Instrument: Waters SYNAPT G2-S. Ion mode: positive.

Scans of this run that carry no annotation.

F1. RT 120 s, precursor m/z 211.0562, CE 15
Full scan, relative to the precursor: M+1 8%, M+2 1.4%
	107.0610;430
	109.0780;256
	112.0765;190
	120.0426;262
	123.0914;312
	125.0583;240
	127.0508;212
	128.0698;307
	134.0572;229
	136.1116;179
	137.0575;268
	140.0493;625
	147.0509;251
	147.0908;363
	151.0617;184
	152.0581;262
	153.0231;212
	153.1042;285
	168.0644;218
	172.0735;246
	173.0692;201
	179.0677;190
	186.0915;206
	187.0841;223
	196.0583;335
	197.0624;273
	199.0629;190
	211.0595;999

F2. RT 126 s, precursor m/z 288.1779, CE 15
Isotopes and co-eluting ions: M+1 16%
	118.0644;614
	123.0440;535
	130.0639;515
	144.0437;999
	145.0634;666
	146.0949;483
	147.0593;646
	147.0639;614
	155.0460;505
	156.1400;636
	162.1085;586
	164.0025;454
	164.0735;919
	173.0542;914
	176.0362;474
	184.0772;464
	186.1297;454
	188.1065;616
	199.0723;525
	199.0881;474
	201.0821;636
	215.1132;586
	218.0824;646
	225.0547;616
	231.1077;757
	234.9867;515
	242.1177;818
	270.1103;737

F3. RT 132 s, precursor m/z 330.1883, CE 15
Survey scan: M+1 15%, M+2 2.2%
	103.0535;17
	105.0692;281
	106.0714;33
	107.0486;26
	107.0860;10
	109.0626;62
	123.0795;999
	124.0828;106
	130.0763;15
	133.0642;40
	134.0666;25
	144.1009;178
	151.0746;460
	152.0782;31
	153.0719;13
	154.0849;43
	155.0662;15
	155.0708;47
	157.0629;13
	169.0835;19
	169.0874;38
	172.0745;18
	204.0757;14
	217.0506;11
	225.1087;15
	253.1026;53
	253.1096;23
	330.1880;657

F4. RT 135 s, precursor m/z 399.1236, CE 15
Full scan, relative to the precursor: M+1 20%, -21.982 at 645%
	103.0431;122
	146.0561;85
	154.0653;108
	159.0979;85
	160.0905;115
	162.0325;91
	173.0795;169
	178.0314;132
	178.0364;99
	181.0767;139
	186.0502;91
	194.0425;142
	195.1143;105
	201.1004;169
	203.0889;156
	206.1209;129
	219.0767;91
	222.1119;95
	223.1412;258
	224.0345;118
	225.1078;999
	233.1309;85
	237.0987;88
	240.0611;119
	245.0958;207
	246.0526;108
	284.0909;91
	368.8990;122

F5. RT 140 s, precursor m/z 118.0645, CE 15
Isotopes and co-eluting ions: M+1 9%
	118.0654;999

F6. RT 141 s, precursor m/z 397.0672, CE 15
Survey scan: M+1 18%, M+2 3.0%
	129.0537;233
	133.0315;245
	147.0822;200
	156.0238;222
	156.0450;289
	158.0218;217
	163.9893;406
	173.0686;239
	174.0219;999
	179.1029;217
	188.0378;228
	190.0886;289
	205.9989;211
	206.1158;278
	209.9453;211
	220.0937;233
	221.0793;461
	221.9607;211
	222.1498;261
	223.0931;206
	224.1216;256
	237.0864;472
	243.0076;478
	322.9218;278
	343.0045;300
	354.0984;217
	355.1227;206
	357.0957;261

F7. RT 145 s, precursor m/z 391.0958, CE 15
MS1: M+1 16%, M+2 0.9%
	110.0696;144
	133.0644;101
	136.0865;520
	137.0230;138
	140.9184;101
	146.0352;118
	149.0235;95
	161.0614;97
	162.1311;103
	169.0666;114
	175.0592;101
	175.0856;110
	176.1170;196
	177.0217;142
	185.0731;95
	189.0853;99
	203.0330;116
	215.0656;155
	216.0626;153
	216.1019;178
	218.0834;159
	219.1008;221
	220.1071;999
	235.1531;749
	235.1609;198
	262.0920;142
	263.1490;129
	305.1556;127

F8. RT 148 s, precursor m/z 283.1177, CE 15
	116.8790;56
	119.9451;47
	123.0415;68
	123.0532;186
	128.0602;55
	132.0524;61
	142.1457;55
	144.0442;57
	154.8632;51
	167.0827;108
	176.1732;51
	176.9224;103
	182.0104;87
	182.8557;50
	186.0518;50
	188.8795;90
	191.0399;51
	204.9830;58
	209.8707;51
	210.0767;66
	231.8385;62
	238.1030;364
	243.1171;59
	253.7173;49
	260.2568;79
	266.1010;141
	271.0426;53
	283.1154;999

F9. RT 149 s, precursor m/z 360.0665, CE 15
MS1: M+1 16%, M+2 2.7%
	107.0477;144
	120.0529;213
	121.9823;157
	128.0035;445
	130.0640;161
	143.9759;205
	145.0291;214
	145.0641;214
	152.0599;179
	164.0402;153
	166.0832;144
	167.0603;314
	170.0543;159
	170.0591;160
	177.9722;144
	181.0107;227
	185.0705;999
	189.0238;144
	233.0846;223
	234.1179;240
	236.1395;157
	255.0928;157
	261.0019;179
	261.0364;227
	274.0372;210
	278.0887;253
	329.1704;157
	360.0668;148

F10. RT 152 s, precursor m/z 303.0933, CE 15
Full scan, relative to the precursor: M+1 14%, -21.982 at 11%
	104.0958;394
	106.0631;273
	115.0531;820
	116.8975;580
	119.9875;346
	123.0553;394
	124.9676;280
	129.0695;354
	131.0678;480
	137.0731;347
	140.0044;354
	150.1497;293
	189.9532;287
	193.0522;600
	198.0877;287
	216.7705;340
	224.8365;300
	227.0206;327
	232.2771;327
	237.1777;434
	251.0219;339
	257.7912;280
	258.0777;893
	286.0674;385
	286.1399;300
	291.7004;287
	293.2003;347
	303.0932;999

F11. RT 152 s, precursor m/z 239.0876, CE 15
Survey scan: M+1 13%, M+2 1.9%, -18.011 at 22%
	117.0583;77
	119.0874;67
	124.0075;88
	129.0678;77
	130.0507;102
	135.0794;123
	135.1040;81
	138.0247;114
	141.0704;72
	143.0708;102
	144.0795;999
	145.0829;102
	151.0429;91
	153.0590;74
	153.0818;91
	164.1077;91
	169.8668;70
	172.0478;109
	174.0876;74
	178.0752;77
	179.0799;74
	179.9414;88
	184.0081;77
	193.0868;95
	196.1112;74
	213.0316;70
	223.0624;116
	239.0856;151

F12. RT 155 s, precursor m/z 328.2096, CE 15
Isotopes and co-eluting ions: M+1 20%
	105.0691;407
	107.0484;256
	107.0849;298
	110.9765;228
	113.9634;151
	119.0496;167
	121.0990;272
	128.0516;144
	130.0645;151
	132.9047;356
	140.1176;128
	149.0960;999
	155.0667;121
	155.0710;145
	161.0628;186
	163.9869;134
	165.0690;298
	174.9786;147
	198.0197;190
	209.8730;324
	217.1046;173
	218.9900;128
	224.1079;157
	245.8931;180
	254.0813;147
	256.0306;131
	277.1101;221
	328.2084;679

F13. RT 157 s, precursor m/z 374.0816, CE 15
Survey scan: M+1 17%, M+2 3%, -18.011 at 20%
	118.0662;631
	137.0247;481
	142.0325;481
	144.0480;525
	159.9195;721
	168.0476;541
	179.0512;496
	183.0142;796
	198.0411;946
	207.0146;556
	220.0293;495
	226.2107;631
	236.0619;676
	246.0140;541
	252.0826;811
	255.9520;796
	264.0038;481
	270.8098;676
	276.0596;676
	293.1383;496
	294.0715;999
	294.0834;506
	295.0926;588
	297.0266;601
	309.1140;481
	316.3008;736
	329.6531;721
	356.1418;526

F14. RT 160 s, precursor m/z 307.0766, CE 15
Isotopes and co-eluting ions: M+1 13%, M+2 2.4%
	117.0697;448
	130.0186;647
	130.0641;999
	131.9653;514
	143.0718;506
	150.0919;779
	154.0651;514
	161.0204;415
	164.9856;448
	166.0821;406
	179.0183;539
	181.0090;556
	183.1183;415
	186.0917;564
	186.9850;406
	188.0342;746
	192.1039;639
	194.0704;448
	204.0817;456
	213.0910;456
	223.9763;472
	264.1227;618
	268.2396;705
	281.9407;506
	291.7379;630
	301.2375;506
	304.1720;580
	304.7477;406

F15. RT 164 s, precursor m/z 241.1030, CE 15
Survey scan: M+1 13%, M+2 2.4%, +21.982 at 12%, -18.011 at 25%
	112.9205;96
	115.0509;96
	119.0849;109
	123.0795;132
	125.0049;93
	129.0716;84
	138.0545;106
	141.0673;196
	142.0794;179
	147.9813;999
	154.0661;170
	155.0905;106
	156.0556;80
	160.9893;84
	161.9682;103
	161.9947;122
	163.0049;389
	164.0681;80
	165.9925;231
	167.0741;74
	172.0862;87
	174.0124;74
	189.0749;122
	194.0208;90
	195.1195;100
	198.0668;141
	205.0876;129
	212.0660;129

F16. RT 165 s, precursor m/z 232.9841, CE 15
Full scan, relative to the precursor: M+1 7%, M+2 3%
	101.0411;865
	105.8601;850
	106.0415;984
	108.0461;522
	109.8633;790
	118.0616;551
	119.0359;745
	128.9640;492
	143.0849;731
	146.0569;477
	151.0353;597
	152.9802;537
	153.0281;969
	154.0421;939
	155.1697;477
	161.9763;656
	162.0445;492
	162.0920;656
	169.0744;537
	179.1265;611
	184.0509;567
	186.8125;492
	190.1058;999
	207.9090;507
	208.1859;507
	211.1428;507
	218.8650;507
	221.1833;805

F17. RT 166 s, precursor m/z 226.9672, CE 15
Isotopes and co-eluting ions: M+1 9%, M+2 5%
	109.0230;66
	125.0707;93
	133.0536;74
	141.0676;68
	147.0294;185
	147.9829;999
	148.0308;132
	150.0531;97
	151.0079;109
	151.0354;64
	151.8484;74
	153.0682;292
	154.0745;76
	155.0127;82
	155.0847;276
	157.0756;89
	157.0998;89
	159.0681;64
	165.0679;101
	166.0374;149
	166.0461;93
	167.0853;138
	168.0914;231
	183.1164;274
	184.0714;74
	189.0916;68
	199.0730;111
	213.0760;66

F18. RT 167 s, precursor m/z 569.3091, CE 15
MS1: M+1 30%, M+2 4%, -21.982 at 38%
	107.0829;202
	117.0722;300
	153.0891;573
	173.0498;163
	189.0835;189
	222.0134;176
	232.9846;182
	235.1512;189
	239.0536;234
	239.1764;273
	245.0940;169
	277.0104;176
	285.1832;254
	297.0668;221
	313.0993;247
	339.9155;169
	359.1259;169
	364.1151;169
	368.1890;176
	384.1306;475
	395.1631;176
	411.1044;176
	447.3654;221
	451.9767;195
	454.2249;215
	490.1546;280
	569.3027;999
	569.3114;530

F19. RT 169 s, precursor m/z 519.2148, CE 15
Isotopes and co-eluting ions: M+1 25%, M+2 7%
	111.8717;78
	136.1461;96
	170.1042;72
	199.0196;594
	200.0363;72
	200.2468;93
	225.0582;102
	232.9848;77
	242.2283;74
	248.9501;219
	270.3125;75
	288.1024;71
	293.1743;88
	300.2312;102
	309.0805;90
	334.0736;70
	343.1866;785
	344.1851;255
	347.1479;89
	352.2165;71
	357.0103;167
	392.0233;90
	411.7869;82
	418.4382;83
	426.8595;81
	430.1810;77
	436.9597;280
	519.2144;999

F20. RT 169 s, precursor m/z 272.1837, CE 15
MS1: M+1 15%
	127.0561;938
	128.0611;559
	128.0665;946
	129.0666;599
	132.9028;538
	144.0553;999
	144.1012;497
	148.9479;522
	157.1002;584
	160.9924;715
	167.0737;476
	176.0167;553
	184.0981;522
	185.0621;553
	186.0903;584
	186.1009;907
	186.9679;461
	188.0453;476
	190.9789;538
	192.9422;507
	211.0622;522
	212.9781;845
	213.1110;784
	215.7495;492
	229.0522;507
	232.9875;907
	242.1265;738
	272.1824;569

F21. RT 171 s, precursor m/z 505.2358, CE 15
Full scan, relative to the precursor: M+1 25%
	110.9734;112
	128.0020;287
	140.9874;291
	153.0215;113
	154.9881;126
	155.9975;186
	163.0033;123
	177.0168;126
	183.9934;118
	192.0679;118
	214.0502;110
	218.0477;276
	235.0282;410
	246.0383;118
	251.1045;110
	266.0722;112
	271.0969;129
	273.0836;144
	277.0818;118
	279.1269;141
	280.1362;150
	304.0955;134
	317.0762;134
	317.0830;137
	330.1266;113
	330.1669;126
	332.1057;197
	505.2330;999

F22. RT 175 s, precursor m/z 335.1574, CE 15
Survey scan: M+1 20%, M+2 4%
	123.0164;459
	124.9901;377
	125.0219;459
	127.9205;351
	130.0667;419
	147.0450;654
	151.0185;351
	151.0937;456
	152.0618;364
	163.0069;378
	163.0329;459
	163.9918;472
	166.0506;648
	166.9405;513
	178.9998;583
	182.1166;446
	188.9965;783
	192.0626;999
	192.0988;472
	198.0302;486
	214.0870;526
	240.1107;419
	242.0666;446
	247.0824;500
	259.0992;419
	279.0260;837
	293.0484;364
	333.1198;378

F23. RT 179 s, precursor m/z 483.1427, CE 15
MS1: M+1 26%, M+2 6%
	122.0975;395
	136.0743;368
	143.0842;359
	151.0733;518
	173.0597;360
	176.0005;403
	193.0533;491
	202.0304;509
	204.0710;465
	208.0211;500
	245.0614;351
	245.1159;403
	247.1026;474
	267.0934;398
	269.0168;465
	270.1191;351
	284.9488;342
	294.2069;403
	307.1149;999
	307.1204;383
	307.1465;447
	307.1616;377
	308.1164;456
	309.1670;605
	357.1339;535
	439.1529;368
	442.0456;403
	466.0281;368

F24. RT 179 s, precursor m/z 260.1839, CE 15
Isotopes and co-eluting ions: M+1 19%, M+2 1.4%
	103.0528;194
	110.9726;208
	117.0725;213
	120.0774;184
	125.0170;208
	139.0061;480
	141.0680;322
	147.0454;255
	148.9853;207
	151.0767;169
	151.9239;194
	156.0548;184
	156.0800;189
	174.8987;268
	175.1113;253
	179.0496;283
	179.0656;173
	181.0514;999
	181.0557;260
	184.0797;248
	189.0979;432
	190.9818;203
	201.0517;283
	203.1069;203
	210.2093;194
	221.0029;243
	243.0658;366
	243.7819;278

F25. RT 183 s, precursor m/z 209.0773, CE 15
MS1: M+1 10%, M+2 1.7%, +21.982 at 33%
	101.0369;322
	107.0667;461
	108.0797;365
	112.9901;365
	121.1001;327
	123.1151;749
	126.9481;384
	127.0534;399
	128.0585;519
	132.9052;999
	134.8914;577
	134.8990;461
	138.1292;442
	138.9603;577
	149.9011;482
	149.9052;967
	150.9110;730
	157.0761;365
	164.0855;423
	165.0697;980
	167.9143;379
	168.0817;461
	174.0199;327
	174.0598;500
	179.0856;423
	184.0720;403
	190.9344;500
	194.0320;442

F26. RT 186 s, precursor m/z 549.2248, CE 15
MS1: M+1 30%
	121.1014;27
	151.0751;24
	170.9012;32
	173.1349;39
	199.0192;32
	212.8904;35
	215.0459;23
	270.1910;27
	272.0453;27
	274.9971;23
	281.0664;28
	313.0293;27
	327.1867;39
	334.0498;23
	339.1268;35
	344.1417;30
	346.1757;35
	373.1969;999
	374.1975;179
	374.7771;27
	375.2027;23
	387.0626;25
	417.4762;36
	446.0873;33
	449.9205;24
	515.1664;24
	542.9473;27
	549.2277;594

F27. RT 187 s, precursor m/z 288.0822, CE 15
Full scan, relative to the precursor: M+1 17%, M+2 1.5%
	105.0730;375
	115.0585;431
	132.9712;488
	133.0272;374
	133.9999;397
	143.0859;454
	150.9825;579
	151.0471;897
	158.0274;465
	159.0118;443
	168.0108;363
	170.0749;363
	171.0566;386
	174.0776;329
	175.0002;919
	188.9695;340
	191.0692;931
	199.0756;647
	201.0513;613
	214.0469;340
	214.0735;590
	215.1250;429
	216.1336;363
	229.0546;999
	229.8705;375
	236.0011;545
	241.0731;624
	274.1072;568

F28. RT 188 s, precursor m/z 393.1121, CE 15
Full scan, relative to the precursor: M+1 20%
	112.9683;173
	128.0640;278
	135.0133;205
	144.8529;178
	160.0314;173
	160.9732;206
	170.0023;256
	171.0798;233
	173.0623;178
	180.0871;205
	184.0230;217
	184.0827;206
	200.9343;178
	209.0246;217
	217.0458;999
	217.0531;247
	217.0766;189
	218.0502;295
	218.1117;178
	220.1342;189
	224.0838;167
	247.0653;167
	252.0833;223
	253.0353;178
	271.0854;173
	277.0833;239
	289.0898;178
	319.0887;167

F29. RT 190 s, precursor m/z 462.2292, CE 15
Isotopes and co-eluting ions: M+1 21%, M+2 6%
	107.0853;147
	123.0478;134
	141.0180;218
	153.0166;109
	191.0753;141
	195.1404;124
	234.8093;129
	255.7735;269
	259.0536;157
	286.1981;330
	286.6927;119
	287.0511;562
	287.0568;177
	287.0876;155
	287.0927;134
	287.1207;186
	287.1284;171
	288.0565;195
	290.1350;102
	290.1441;169
	316.9464;106
	338.8860;117
	339.1447;106
	351.7093;152
	382.0481;114
	383.1998;147
	448.8197;106
	462.2287;999

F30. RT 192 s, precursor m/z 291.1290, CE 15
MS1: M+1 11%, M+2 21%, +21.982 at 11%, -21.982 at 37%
	104.0610;847
	116.9825;543
	120.9720;337
	128.8924;467
	138.0114;554
	160.9886;912
	165.0550;337
	167.0176;358
	168.0223;413
	175.0287;402
	176.9626;565
	178.9560;380
	180.0908;662
	186.0229;348
	188.0138;413
	189.0204;999
	192.1008;413
	193.0156;358
	198.0200;624
	207.0687;369
	209.8695;337
	218.0966;326
	231.0625;348
	246.1353;413
	259.0627;380
	262.0375;315
	274.0953;521
	277.0778;467
